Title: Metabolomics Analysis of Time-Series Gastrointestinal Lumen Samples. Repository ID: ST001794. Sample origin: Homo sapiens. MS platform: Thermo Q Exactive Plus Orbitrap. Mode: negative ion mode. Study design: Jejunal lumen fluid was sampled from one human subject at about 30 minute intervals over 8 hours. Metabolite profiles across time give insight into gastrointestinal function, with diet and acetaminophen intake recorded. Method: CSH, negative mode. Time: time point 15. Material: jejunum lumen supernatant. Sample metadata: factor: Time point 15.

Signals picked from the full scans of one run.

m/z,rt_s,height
335.2212,35,3.5e5
354.0894,35,2.9e5
411.2401,35,2.0e5
142.9771,35,1.7e5
381.2264,35,1.4e5
558.3175,35,3.8e5
582.3619,35,2.6e5
315.1955,35,1.1e5
359.1824,36,2.6e5
268.9000,36,9.8e4
309.2057,36,3.7e5
234.9194,36,3.7e5
307.1568,36,1.8e5
212.0479,36,1.5e5
309.1516,36,1.5e5
213.1324,36,1.2e5
276.9414,36,9.3e4
295.1571,37,3.4e5
175.9514,37,1.1e5
393.2736,37,3.6e5
239.0583,37,2.6e5
375.2632,37,2.5e5
379.1541,37,2.4e5
212.0514,37,2.1e5
223.0266,37,2.0e5
471.1156,37,3.3e5
137.0257,37,1.7e5
453.2953,37,1.2e5
521.3283,38,1.9e5
437.3000,38,6.0e5
293.2109,38,4.5e5
377.2805,38,3.8e5
323.2213,38,2.5e5
440.2740,38,2.3e5
132.8661,38,1.1e5
114.9345,39,3.4e5
417.2873,39,2.2e5
202.9858,39,1.4e5
259.1358,39,1.3e5
134.8634,39,1.0e5
238.9101,39,9.3e4
288.9073,39,2.8e5
291.1953,39,1.6e5
329.2104,39,9.1e4
171.1374,40,9.4e5
183.1374,40,3.7e5
137.0257,40,2.5e5
211.2266,40,1.3e5
262.0198,40,1.1e5
551.3025,40,9.3e5
315.2527,40,3.3e5
207.1375,40,1.4e5
537.3233,40,1.4e5
474.8517,40,1.0e5
418.9112,40,9.7e4
116.9707,41,1.1e5
414.8853,41,1.5e5
689.4545,41,1.3e5
481.2972,42,5.5e5
339.2159,42,3.5e5
279.1622,42,3.4e5
271.2267,42,2.4e5
135.0342,42,2.2e5
304.2121,42,1.1e5
309.1726,42,6.1e5
369.1253,42,2.2e5
139.0053,42,1.9e5
323.1671,42,1.5e5
212.1332,42,8.0e5
485.1317,43,8.8e5
329.2107,43,3.8e5
225.1843,43,2.2e5
183.0108,43,1.7e5
563.1078,43,1.0e5
393.1699,43,5.3e5
361.2844,43,1.8e5
116.9268,43,1.8e5
123.9702,44,1.1e5
465.2834,44,9.4e5
529.2996,44,8.9e5
415.2712,44,4.2e5
535.3077,45,6.7e5
499.1473,45,8.3e5
185.1531,45,5.9e5
521.3281,45,4.6e5
311.2213,45,3.3e5
183.0109,45,2.3e5
214.0647,45,1.4e5
507.3124,45,1.4e5
415.3047,45,1.1e5
121.0277,45,1.0e5
197.1532,46,6.3e5
711.3343,46,6.0e5
317.2106,46,5.3e5
430.8687,46,4.0e5
313.2372,46,3.1e5
377.2708,46,2.2e5
426.8745,46,2.0e5
199.1689,46,1.3e5
212.0198,46,8.8e5
139.0384,46,2.5e5
211.2271,46,1.7e5
135.0341,46,1.9e5
116.9707,47,2.0e5
368.2456,47,1.4e5
213.1349,48,1.2e5
396.9290,49,1.6e5
314.9264,49,3.3e5
137.0257,49,2.1e5
211.2268,49,1.7e5
434.8595,49,9.9e4
212.0992,50,1.7e5
212.1027,50,1.4e5
246.9799,50,1.1e5
135.0341,50,1.8e5
212.1271,51,9.1e5
124.9666,51,2.4e5
213.0199,51,1.2e5
269.2111,51,1.0e5
292.8901,51,2.8e5
352.9275,51,1.0e5
142.0393,51,9.3e4
137.0258,52,2.3e5
711.3345,52,1.4e5
735.3787,52,2.5e5
374.8929,52,1.7e5
499.1475,52,1.3e5
200.9483,53,2.1e5
220.9550,53,1.2e5
279.2316,53,1.1e5
211.2256,53,2.0e5
316.9221,53,1.0e5
142.9772,53,4.7e5
299.0048,53,1.5e5
238.8689,53,1.1e5
571.2865,54,1.5e5
237.8699,54,9.5e4
675.3574,54,9.2e4
135.0342,55,1.8e5
576.3286,55,1.4e5
478.2918,55,1.2e5
251.1277,55,1.1e5
215.0809,55,1.0e5
137.0258,56,2.7e5
223.0188,56,1.0e5
336.9626,56,9.6e4
297.2421,56,8.1e5
254.9597,56,2.6e5
526.3130,56,1.3e5
194.9044,56,1.3e5
212.1327,57,9.1e5
412.8943,57,9.9e4
313.2371,57,2.2e5
414.8857,57,1.6e5
364.8877,57,1.0e5
212.0469,58,1.4e5
336.9084,58,1.1e5
212.0201,59,8.2e5
157.0853,59,1.3e5
358.9445,59,9.9e4
276.9415,59,9.3e4
202.9442,60,6.5e5
457.2788,60,4.0e5
271.1692,60,1.9e5
597.3028,60,1.3e5
116.0237,60,1.1e5
204.9400,60,1.1e5
174.9604,60,9.9e4
203.9440,60,9.8e4
552.3284,60,4.7e5
456.3340,60,2.3e5
211.2253,60,1.9e5
626.3441,60,1.9e5
268.9000,60,1.2e5
227.2004,60,9.1e4
483.2708,61,5.1e5
212.1257,61,4.2e5
307.1935,61,3.6e5
212.0547,61,3.3e5
212.0957,61,2.2e5
135.0339,61,2.0e5
201.9479,61,2.0e5
209.9330,61,1.6e5
290.9026,61,1.3e5
458.3310,61,9.5e4
124.9666,62,2.7e5
164.0449,62,1.0e5
215.0084,62,1.5e5
156.9417,63,3.3e5
337.2040,63,2.9e5
236.9149,63,2.6e5
144.9729,63,2.2e5
233.1534,63,2.9e5
901.3995,63,1.3e5
236.9701,63,1.1e5
137.0258,64,3.1e5
480.3786,64,1.8e5
805.3814,64,1.2e5
723.3786,64,8.7e5
819.3970,64,6.5e5
740.3683,64,4.7e5
602.3442,64,4.7e5
388.2507,64,4.4e5
443.2994,64,4.3e5
549.2815,64,3.3e5
759.3760,64,2.7e5
573.3260,64,2.2e5
299.2578,64,1.8e5
135.0342,64,1.8e5
184.3486,64,1.3e5
238.9103,64,1.2e5
509.2860,64,1.2e5
457.3371,64,1.0e5
146.0230,64,9.8e4
578.3440,64,3.4e5
220.0187,64,1.4e5
212.0547,65,3.2e5
212.1027,65,1.4e5
213.1315,65,1.2e5
136.9350,65,1.1e5
139.0053,65,2.8e5
626.3442,65,1.8e5
140.9815,65,1.7e5
309.1825,65,1.2e5
225.1845,66,6.0e5
173.9559,66,5.2e5
396.9288,66,1.4e5
137.0257,67,3.1e5
213.1845,67,2.1e5
279.2316,68,1.9e5
221.1533,68,1.6e5
155.9452,69,3.4e5
540.3282,69,2.0e5
178.9435,69,1.7e5
213.0216,69,1.4e5
298.1286,69,9.4e4
265.1465,69,9.4e4
333.2269,69,8.7e5
464.2760,69,6.9e5
723.3785,69,5.9e5
549.2816,69,3.7e5
759.3758,69,3.1e5
740.3681,69,2.8e5
368.2455,69,2.5e5
820.4004,69,2.0e5
482.2874,69,1.9e5
617.4033,69,1.6e5
564.3282,69,1.6e5
141.9808,69,1.4e5
551.2785,69,1.3e5
175.9515,69,1.3e5
332.2690,69,1.2e5
805.3812,69,1.2e5
275.2003,69,1.1e5
250.1435,69,1.1e5
297.1844,69,1.0e5
423.2503,69,9.8e4
232.9780,70,4.7e5
321.2038,70,1.6e5
212.0581,70,5.2e5
211.1324,70,1.8e5
213.1345,70,1.4e5
148.1115,70,1.5e5
445.2194,70,1.3e5
476.2760,71,4.9e5
381.2299,71,1.8e5
263.2003,71,1.1e5
391.2237,71,1.1e5
292.9446,72,2.1e5
324.2165,72,1.3e5
297.2421,72,9.5e5
223.0188,72,9.3e4
396.9289,73,1.6e5
310.9008,73,2.3e5
212.9261,73,2.8e5
137.0257,74,3.1e5
352.9275,74,1.1e5
473.2805,74,3.3e5
285.1848,74,2.2e5
321.2090,74,2.0e5
288.9075,75,3.1e5
299.2001,75,1.1e5
236.9701,75,1.0e5
497.2866,75,3.4e5
135.0341,75,2.3e5
118.0281,75,1.1e5
251.2005,76,5.8e5
604.3600,76,3.9e5
546.2791,76,3.9e5
713.3945,76,3.8e5
351.2197,76,2.1e5
653.3725,76,2.1e5
771.3238,76,1.8e5
437.3479,76,1.8e5
363.2193,76,1.7e5
628.2815,76,1.4e5
364.8875,76,1.0e5
139.0052,76,2.7e5
425.2562,76,1.0e5
212.0206,77,6.9e5
137.0258,77,2.7e5
287.9100,77,1.1e5
212.1023,77,9.8e4
210.9302,77,6.2e5
220.0188,77,1.2e5
471.3460,77,1.1e5
212.0990,77,1.7e5
209.9330,78,1.6e5
286.9106,78,5.9e5
233.9227,78,2.5e5
374.8929,78,1.7e5
268.9001,78,1.3e5
414.8858,78,1.3e5
246.9798,79,1.2e5
212.0198,80,9.0e5
116.9707,80,1.8e5
212.0440,80,1.5e5
336.9627,80,9.2e4
316.9224,80,1.1e5
434.8597,80,1.0e5
254.9597,81,2.4e5
211.2264,81,1.8e5
256.2350,81,1.6e5
604.3603,82,2.4e5
358.9445,82,1.1e5
234.8707,82,9.7e4
199.1327,82,9.3e4
381.2030,82,6.5e5
212.0547,82,3.3e5
319.2263,82,2.4e5
383.2189,82,1.8e5
771.3247,82,1.4e5
357.1586,82,1.1e5
473.1647,83,4.5e5
578.3159,83,3.4e5
313.2161,83,2.7e5
475.1805,83,2.3e5
212.0514,83,2.1e5
199.1689,83,1.2e5
265.1465,83,1.1e5
394.2613,83,9.8e4
348.2297,83,9.3e4
631.4734,84,1.3e5
397.2035,84,1.2e5
515.3199,84,5.5e5
166.0313,84,2.1e5
279.2317,84,1.9e5
399.1991,84,1.3e5
226.0895,84,1.2e5
524.2972,84,7.0e5
713.3945,84,4.9e5
205.1582,84,4.9e5
184.0419,84,3.9e5
653.3730,84,2.3e5
561.3253,84,2.1e5
622.3312,84,2.0e5
143.1060,84,1.6e5
213.0184,84,1.5e5
393.2829,84,1.3e5
403.3044,84,9.8e4
480.3074,85,9.6e5
580.3596,85,9.2e5
715.3657,85,8.0e5
636.3474,85,7.3e5
293.1744,85,5.1e5
138.5858,85,3.6e5
212.0923,85,3.6e5
537.3285,85,3.2e5
377.2710,85,3.0e5
1049.6750,85,3.0e5
530.2995,85,2.9e5
689.3498,85,2.3e5
556.3239,85,2.2e5
138.5891,85,1.8e5
725.3940,85,1.8e5
473.3369,85,1.5e5
491.2374,85,1.4e5
554.5790,85,1.4e5
244.0634,85,2.9e5
135.0342,85,2.3e5
358.1497,85,1.9e5
425.2196,85,1.7e5
304.2064,85,1.0e5
332.2689,86,1.9e5
297.2421,86,1.4e5
269.2472,86,1.2e5
472.3340,87,7.0e5
137.0258,87,4.2e5
421.2018,87,3.6e5
623.4139,87,3.5e5
234.9742,87,3.5e5
462.2664,87,3.3e5
395.2453,87,1.8e5
377.1946,88,7.8e5
555.4397,88,5.2e5
609.4895,88,4.4e5
155.0000,88,4.3e5
139.0053,88,3.4e5
577.4216,88,3.4e5
335.1747,88,3.3e5
